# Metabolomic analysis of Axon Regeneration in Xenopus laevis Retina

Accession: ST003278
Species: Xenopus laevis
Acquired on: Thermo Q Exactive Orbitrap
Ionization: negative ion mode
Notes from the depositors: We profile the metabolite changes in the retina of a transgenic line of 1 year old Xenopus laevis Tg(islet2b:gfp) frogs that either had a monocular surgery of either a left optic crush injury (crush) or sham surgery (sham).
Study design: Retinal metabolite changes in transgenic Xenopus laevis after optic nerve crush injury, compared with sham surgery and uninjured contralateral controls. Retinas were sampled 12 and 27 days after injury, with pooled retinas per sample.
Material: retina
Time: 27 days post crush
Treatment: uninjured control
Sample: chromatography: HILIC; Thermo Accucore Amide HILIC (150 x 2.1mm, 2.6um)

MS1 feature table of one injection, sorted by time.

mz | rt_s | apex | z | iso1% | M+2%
96.969 | 326 | 2.2e4 | - | - | -
166.860 | 326 | 1.9e4 | - | - | -
236.087 | 326 | 1.8e4 | - | - | -
231.071 | 326 | 1.8e4 | - | - | -
409.192 | 326 | 1.4e4 | - | - | -
242.944 | 326 | 1.3e4 | - | - | -
199.798 | 326 | 1.3e4 | - | - | -
234.848 | 326 | 1.1e4 | - | - | -
789.379 | 326 | 1.0e4 | - | - | -
166.884 | 326 | 1.0e4 | - | - | -
236.845 | 326 | 1.0e4 | - | - | -
110.999 | 326 | 9.6e3 | - | - | -
311.169 | 326 | 9.3e3 | - | - | -
261.144 | 326 | 9.2e3 | - | - | -
115.003 | 326 | 9.1e3 | - | - | -
183.897 | 326 | 8.3e3 | - | - | -
132.923 | 327 | 2.8e5 | - | - | -
150.889 | 327 | 2.5e5 | - | - | -
169.863 | 327 | 2.1e5 | - | - | -
167.836 | 327 | 1.6e5 | - | - | -
132.899 | 327 | 1.4e5 | - | - | -
173.085 | 327 | 1.4e5 | - | - | -
208.934 | 327 | 1.4e5 | - | - | -
171.860 | 327 | 1.4e5 | - | - | -
142.928 | 327 | 1.3e5 | - | - | -
99.925 | 327 | 1.3e5 | - | - | -
169.833 | 327 | 1.2e5 | - | - | -
137.891 | 327 | 1.1e5 | - | - | -
117.928 | 327 | 1.1e5 | 1 | 5 | -
181.889 | 327 | 1.1e5 | - | - | -
172.091 | 327 | 9.7e4 | - | - | -
131.915 | 327 | 9.2e4 | - | - | -
152.886 | 327 | 8.9e4 | - | - | -
180.973 | 327 | 8.4e4 | - | - | -
163.840 | 327 | 7.3e4 | - | - | -
213.880 | 327 | 6.7e4 | - | - | -
154.868 | 327 | 6.1e4 | - | - | -
157.862 | 327 | 5.9e4 | - | - | -
190.921 | 327 | 5.6e4 | - | - | -
171.831 | 327 | 5.4e4 | - | - | -
